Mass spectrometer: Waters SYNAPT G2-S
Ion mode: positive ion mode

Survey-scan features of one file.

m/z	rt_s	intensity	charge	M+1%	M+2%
195.0988	267	2.3e2	-	-	-
220.9264	267	1.9e2	-	-	-
152.9786	267	1.4e2	-	-	-
257.1354	270	6.6e2	-	-	-
307.1502	270	3.6e2	-	-	-
149.9274	270	3.1e2	-	-	-
261.1317	270	2.5e2	-	-	-
119.9572	270	2.0e2	-	-	-
271.0845	275	6.8e2	-	-	-
287.9195	275	4.2e2	-	-	-
110.0088	275	3.6e2	-	-	-
216.1317	275	3.2e2	-	-	-
178.9097	275	2.0e2	-	-	-
441.2977	275	1.4e2	-	-	-
102.0133	278	7.9e2	-	-	-
193.9173	278	7.8e2	-	-	-
247.8915	278	5.9e2	-	-	-
357.8406	278	4.8e2	-	-	-
177.1278	278	4.2e2	-	-	-
174.1290	278	3.9e2	-	-	-
152.9224	278	3.3e2	-	-	-
252.8946	278	2.5e2	-	-	-
193.9422	278	2.2e2	-	-	-
179.9896	278	2.1e2	-	-	-
156.9645	278	1.6e2	-	-	-
222.9599	283	7.6e2	-	-	-
270.9095	283	6.7e2	-	-	-
275.8886	283	3.6e2	-	-	-
133.0652	283	3.6e2	-	-	-
140.9941	283	3.6e2	-	-	-
288.9190	283	3.5e2	-	-	-
243.8837	283	3.1e2	-	-	-
392.8163	283	2.8e2	-	-	-
263.9072	283	2.4e2	-	-	-
391.2092	283	2.3e2	-	-	-
182.9343	283	2.1e2	-	-	-
107.9598	283	2.1e2	-	-	-
212.8801	283	1.6e2	-	-	-
270.9142	286	3.5e2	-	-	-
219.8983	286	2.7e2	-	-	-
245.1153	286	2.0e2	-	-	-
269.1390	286	1.7e2	-	-	-
114.9713	290	1.5e3	-	-	-
156.8902	290	9.3e2	-	-	-
161.0960	290	5.8e2	-	-	-
214.9179	290	4.7e2	-	-	-
262.8568	290	4.0e2	-	-	-
149.9543	290	2.5e2	-	-	-
196.4118	290	2.1e2	-	-	-
217.8833	290	1.8e2	-	-	-
128.9515	290	1.7e2	-	-	-
169.9119	290	1.3e2	-	-	-
159.9566	294	4.0e2	-	-	-
777.2074	294	3.0e2	-	-	-
210.9422	294	2.9e2	-	-	-
131.9668	294	2.7e2	-	-	-
287.9236	294	2.6e2	-	-	-
100.5103	294	2.6e2	-	-	-
251.1240	294	2.2e2	-	-	-
178.1248	294	1.9e2	-	-	-
429.2380	294	1.6e2	-	-	-
213.8890	298	4.5e2	-	-	-
185.8862	298	3.0e2	-	-	-
168.9176	298	2.9e2	-	-	-
128.9714	298	2.7e2	-	-	-
140.9899	298	2.4e2	-	-	-
189.9473	298	2.4e2	-	-	-
396.7898	298	2.1e2	-	-	-
292.8555	298	2.1e2	-	-	-
121.9575	298	1.8e2	-	-	-
138.9643	303	4.8e2	-	-	-
335.1831	303	2.2e2	-	-	-
257.1407	303	1.9e2	-	-	-
284.9254	303	1.7e2	-	-	-
101.9573	303	1.7e2	-	-	-
245.0998	303	1.6e2	-	-	-
286.9208	306	1.4e3	-	-	-
172.9772	306	8.6e2	-	-	-
209.9421	306	6.2e2	-	-	-
192.9305	306	5.3e2	-	-	-
201.8871	306	4.4e2	-	-	-
248.9013	306	3.3e2	-	-	-
166.9573	306	3.2e2	-	-	-
263.9032	306	3.1e2	-	-	-
218.8677	306	2.7e2	-	-	-
210.9341	306	2.5e2	-	-	-
317.8528	306	1.9e2	-	-	-
125.9631	306	1.9e2	-	-	-
221.1640	306	1.4e2	-	-	-
309.9368	311	1.4e3	-	-	-
122.5013	311	1.1e3	-	-	-
151.0093	311	1.0e3	-	-	-
124.9564	311	6.7e2	-	-	-
219.8967	311	5.1e2	-	-	-
116.9720	311	4.8e2	-	-	-
301.0751	311	4.6e2	-	-	-
133.9119	311	3.9e2	-	-	-
215.8878	311	3.4e2	-	-	-
239.9572	311	2.6e2	-	-	-
115.9791	311	2.3e2	-	-	-
185.8913	311	1.8e2	-	-	-
181.9869	311	1.3e2	-	-	-
171.1491	314	7.5e2	-	-	-
154.0124	314	6.0e2	-	-	-
247.8904	314	4.9e2	-	-	-
206.9479	314	4.5e2	-	-	-
179.9894	314	3.9e2	-	-	-
124.0220	314	3.6e2	-	-	-
217.8604	314	3.2e2	-	-	-
220.9336	314	3.0e2	-	-	-
408.8569	314	2.6e2	-	-	-
156.9671	314	1.9e2	-	-	-
125.9734	314	1.8e2	-	-	-
142.9665	318	1.2e3	-	-	-
365.1063	318	5.9e2	-	-	-
291.8611	318	3.8e2	-	-	-
234.8625	318	3.1e2	-	-	-
204.9489	318	2.3e2	-	-	-
408.8506	318	2.0e2	-	-	-
158.0030	318	1.8e2	-	-	-
179.9172	322	8.5e2	-	-	-
188.9379	322	5.4e2	-	-	-
114.9645	322	4.2e2	-	-	-
234.9425	322	2.8e2	-	-	-
308.8667	322	2.6e2	-	-	-
310.9338	322	2.5e2	-	-	-
296.9046	322	2.5e2	-	-	-
126.9602	322	2.3e2	-	-	-
142.9889	322	2.2e2	-	-	-
367.8225	322	2.1e2	-	-	-
339.8338	322	1.6e2	-	-	-
191.9325	326	6.2e2	-	-	-
210.1118	326	2.2e2	-	-	-
139.9640	326	1.8e2	-	-	-
168.9273	326	1.7e2	-	-	-
247.8991	326	1.4e2	-	-	-
238.9337	326	1.4e2	-	-	-
290.8582	331	1.7e3	-	-	-
213.9231	331	6.9e2	-	-	-
266.9153	331	5.5e2	-	-	-
127.9785	331	4.1e2	-	-	-
313.8834	331	3.5e2	-	-	-
243.8983	331	3.1e2	-	-	-
252.8985	331	2.7e2	-	-	-
367.8276	331	2.7e2	-	-	-
177.1284	331	2.4e2	-	-	-
105.9631	331	2.1e2	-	-	-
201.8647	331	1.6e2	-	-	-
270.9050	334	6.0e2	-	-	-
156.0427	334	5.7e2	-	-	-
250.9538	334	4.2e2	-	-	-
287.9176	334	4.1e2	-	-	-
331.8851	334	3.8e2	-	-	-
309.8657	334	3.2e2	-	-	-
122.9644	334	2.5e2	-	-	-
124.9769	334	1.8e2	-	-	-
209.9283	339	1.6e3	-	-	-
196.9127	339	9.0e2	-	-	-
149.9066	339	8.6e2	-	-	-
776.9975	339	5.0e2	-	-	-
137.9646	339	3.4e2	-	-	-
365.1029	339	3.2e2	-	-	-
381.0812	339	3.1e2	-	-	-
652.8292	339	2.2e2	-	-	-
255.8809	339	2.2e2	-	-	-
458.8988	339	2.1e2	-	-	-
226.9519	339	1.9e2	-	-	-
228.8862	339	1.9e2	-	-	-
116.9627	339	1.7e2	-	-	-
720.5280	342	9.0e2	-	-	-
241.8832	342	3.7e2	-	-	-
110.9609	342	1.9e2	-	-	-
223.9069	346	8.1e2	-	-	-
331.2080	346	7.7e2	-	-	-
777.1938	346	6.4e2	-	-	-
251.9014	346	5.6e2	-	-	-
653.4980	346	3.5e2	-	-	-
145.9295	346	3.1e2	-	-	-
267.1207	350	8.7e2	-	-	-
282.2217	350	4.1e2	-	-	-
239.0885	354	5.5e2	-	-	-
103.9557	354	4.8e2	-	-	-
391.2086	354	3.0e2	-	-	-
715.5402	359	1.2e3	-	-	-
215.1248	359	6.4e2	-	-	-
191.1049	362	1.0e3	-	-	-
811.7927	374	1.7e3	-	-	-
848.0886	383	1.6e3	-	-	-
849.0013	383	1.2e3	-	-	-
832.5841	391	1.6e3	-	-	-
315.1771	391	1.3e3	-	-	-
151.9225	391	1.2e3	-	-	-
117.9349	391	1.2e3	-	-	-
165.9774	391	9.4e2	-	-	-
236.9382	396	9.8e2	-	-	-
130.9664	396	7.4e2	-	-	-
789.6022	400	1.1e3	-	-	-
780.5659	400	1.1e3	-	-	-
191.9406	400	1.0e3	-	-	-
167.9176	400	8.6e2	-	-	-
848.5518	403	1.4e3	-	-	-
142.9666	403	7.8e2	-	-	-
208.9435	403	7.8e2	-	-	-
735.5698	403	7.8e2	-	-	-
835.9637	403	6.7e2	-	-	-
290.8581	408	7.2e2	-	-	-
810.0567	412	1.4e3	-	-	-
125.9866	412	9.3e2	-	-	-
141.9589	416	1.1e3	-	-	-
847.8789	416	9.7e2	-	-	-
173.0789	420	1.2e3	-	-	-
756.5553	420	8.0e2	-	-	-
786.6569	420	6.0e2	-	-	-
748.1249	420	5.6e2	-	-	-
748.4956	425	7.5e2	-	-	-
412.7775	428	8.2e2	-	-	-
233.1152	428	6.6e2	-	-	-
261.1459	432	1.7e3	-	-	-
810.8266	432	1.0e3	-	-	-
279.0933	432	8.7e2	-	-	-
399.7686	432	4.4e2	-	-	-
800.6703	437	1.2e3	-	-	-
184.8856	437	9.6e2	-	-	-
833.5805	437	6.8e2	-	-	-
507.3629	437	4.7e2	-	-	-
259.0944	440	1.1e3	-	-	-
778.5835	440	7.9e2	-	-	-
750.5302	440	7.2e2	-	-	-
812.5987	440	6.4e2	-	-	-
413.3104	440	6.2e2	-	-	-
755.3722	440	5.9e2	-	-	-
165.9922	440	5.9e2	-	-	-
143.9595	440	5.7e2	-	-	-
117.9597	445	1.3e3	-	-	-
848.4222	445	7.6e2	-	-	-
215.1254	445	6.1e2	-	-	-
715.1944	445	5.8e2	-	-	-
799.6673	445	5.2e2	-	-	-
714.8593	449	9.8e2	2	78	-
319.1910	449	9.0e2	-	-	-
103.9556	449	7.9e2	-	-	-
118.0654	449	7.8e2	-	-	-
501.2977	454	1.3e3	-	-	-
715.0319	454	1.0e3	-	-	-
697.4270	454	8.3e2	-	-	-
399.1758	454	6.6e2	-	-	-
748.5131	454	6.6e2	-	-	-
100.5103	454	5.7e2	-	-	-
233.1517	457	1.3e3	-	-	-
426.3181	457	9.3e2	2	49	-
767.5362	457	7.2e2	-	-	-
751.5456	457	4.8e2	-	-	-
813.6179	461	7.8e2	-	-	-
321.2084	461	5.5e2	-	-	-
748.6268	461	5.3e2	-	-	-
458.9006	461	4.3e2	-	-	-
557.8365	466	1.2e3	-	-	-
231.1370	466	1.1e3	-	-	-
526.3106	466	6.0e2	-	-	-
179.0640	466	6.0e2	-	-	-
789.6734	469	9.6e2	-	-	-
361.2342	469	8.4e2	-	-	-
277.1778	469	8.1e2	-	-	-
786.6572	469	7.6e2	-	-	-
790.5354	469	7.1e2	-	-	-
239.0892	469	6.9e2	-	-	-
594.3581	474	1.2e3	-	-	-
345.2038	474	1.2e3	-	-	-
375.2139	474	1.1e3	-	-	-
457.2693	474	9.4e2	-	-	-
491.6268	478	1.4e3	-	-	-
747.9616	478	1.2e3	-	-	-
194.1180	478	1.1e3	-	-	-
333.2027	478	1.0e3	-	-	-
479.3308	478	7.4e2	-	-	-
506.3588	483	1.5e3	-	-	-
476.9514	483	1.4e3	-	-	-
623.8694	483	1.3e3	-	-	-
565.3516	483	1.2e3	-	-	-
165.9919	483	6.6e2	-	-	-
648.4157	486	1.6e3	-	-	-
835.6636	486	1.3e3	-	-	-
217.1045	486	1.2e3	-	-	-
293.1734	486	1.2e3	-	-	-
564.6658	495	1.3e3	-	-	-
696.2550	632	1.7e3	-	-	-
661.4213	632	1.7e3	-	-	-
835.3051	656	1.7e3	-	-	-
816.3204	656	1.6e3	-	-	-
771.1009	656	1.5e3	-	-	-
844.5348	661	1.7e3	-	-	-
733.4807	664	1.7e3	-	-	-
801.7117	664	1.6e3	-	-	-
718.1229	664	1.6e3	-	-	-
770.2859	668	1.5e3	-	-	-
701.9361	668	1.3e3	-	-	-
676.4249	676	1.6e3	-	-	-
742.0869	676	1.4e3	-	-	-
784.5173	681	1.4e3	-	-	-
675.4345	685	1.7e3	-	-	-
405.3176	685	1.6e3	-	-	-
766.5018	685	1.6e3	-	-	-
805.5082	685	1.4e3	-	-	-
719.8602	685	1.1e3	-	-	-
683.4314	690	1.7e3	-	-	-
279.0934	690	1.7e3	-	-	-
782.5008	690	1.6e3	-	-	-
826.5401	690	1.5e3	-	-	-
788.5201	690	1.5e3	-	-	-
775.2892	690	1.3e3	-	-	-
828.5250	690	1.2e3	-	-	-
708.8478	690	1.2e3	-	-	-
817.5161	690	1.2e3	-	-	-
671.4302	690	1.2e3	-	-	-
173.0787	690	1.0e3	-	-	-
745.6770	693	1.5e3	-	-	-
395.3335	693	1.5e3	-	-	-
843.5435	697	1.4e3	-	-	-
772.5120	701	1.5e3	-	-	-
773.9107	705	1.3e3	-	-	-
831.5645	710	1.7e3	-	-	-
724.4473	710	1.3e3	-	-	-
753.4927	710	1.0e3	-	-	-
767.5075	710	9.9e2	-	-	-
830.5707	713	1.7e3	-	-	-
714.4576	713	1.7e3	-	-	-
816.5283	713	1.6e3	-	-	-
724.9614	713	1.4e3	-	-	-
827.5441	713	1.4e3	-	-	-
846.5454	713	1.3e3	-	-	-
722.4650	718	1.6e3	-	-	-
774.4940	718	1.5e3	-	-	-
744.4909	718	1.4e3	-	-	-
796.5295	718	1.4e3	-	-	-
836.5370	718	1.4e3	-	-	-
431.3326	718	1.2e3	-	-	-
382.3153	718	1.2e3	-	-	-
769.5962	718	8.3e2	-	-	-
715.4690	722	1.4e3	-	-	-
765.4935	722	1.4e3	-	-	-
171.1494	722	1.3e3	-	-	-
317.1209	722	1.1e3	-	-	-
692.4527	722	1.0e3	-	-	-
772.6270	722	1.0e3	-	-	-
814.5455	722	9.5e2	-	-	-
799.4985	722	9.3e2	-	-	-
811.5182	725	1.6e3	-	-	-
707.4541	725	1.5e3	-	-	-
409.3480	725	1.5e3	-	-	-
845.5445	725	1.2e3	-	-	-
760.4814	725	1.2e3	-	-	-
720.6367	725	1.2e3	-	-	-
709.4333	725	1.1e3	-	-	-
743.4951	725	1.0e3	-	-	-
721.4692	730	1.6e3	-	-	-
775.4892	730	1.5e3	-	-	-
808.5143	730	1.2e3	-	-	-
832.5343	730	1.1e3	-	-	-
796.4970	734	1.6e3	-	-	-
777.4927	734	1.4e3	-	-	-
750.4865	734	1.4e3	-	-	-
825.5187	734	1.3e3	-	-	-
834.5505	734	9.8e2	-	-	-
758.5578	738	1.3e3	-	-	-
800.5267	738	1.1e3	-	-	-
712.4637	738	1.1e3	-	-	-
777.5091	738	1.0e3	-	-	-
815.5370	738	1.0e3	-	-	-
829.5449	742	1.4e3	-	-	-
435.3637	742	1.4e3	-	-	-
445.3487	742	1.3e3	-	-	-
772.4860	742	7.1e2	-	-	-
447.3638	747	1.1e3	-	-	-
763.5952	747	9.8e2	-	-	-
787.6676	747	9.3e2	-	-	-
823.6538	750	1.3e3	-	-	-
173.0785	750	1.2e3	-	-	-
423.3648	750	1.2e3	-	-	-
792.5510	750	1.1e3	-	-	-
839.6252	754	1.4e3	-	-	-
798.0108	754	8.4e2	-	-	-
137.1075	754	6.6e2	-	-	-
174.1283	754	6.5e2	-	-	-
776.5102	759	1.3e3	-	-	-
814.6900	759	8.8e2	-	-	-
199.1806	759	8.6e2	-	-	-
829.6493	759	6.2e2	-	-	-
816.5459	762	1.5e3	-	-	-
746.4894	762	8.6e2	-	-	-
809.5180	762	8.6e2	-	-	-
801.5108	762	8.4e2	-	-	-
813.5136	762	7.6e2	-	-	-
754.4937	762	6.8e2	-	-	-
812.6160	767	1.6e3	-	-	-
763.6037	767	9.3e2	-	-	-
375.2141	779	6.4e2	-	-	-
273.1675	796	1.1e3	-	-	-
141.9358	812	1.7e3	-	-	-
101.9502	817	1.3e3	-	-	-
154.9910	817	8.9e2	-	-	-
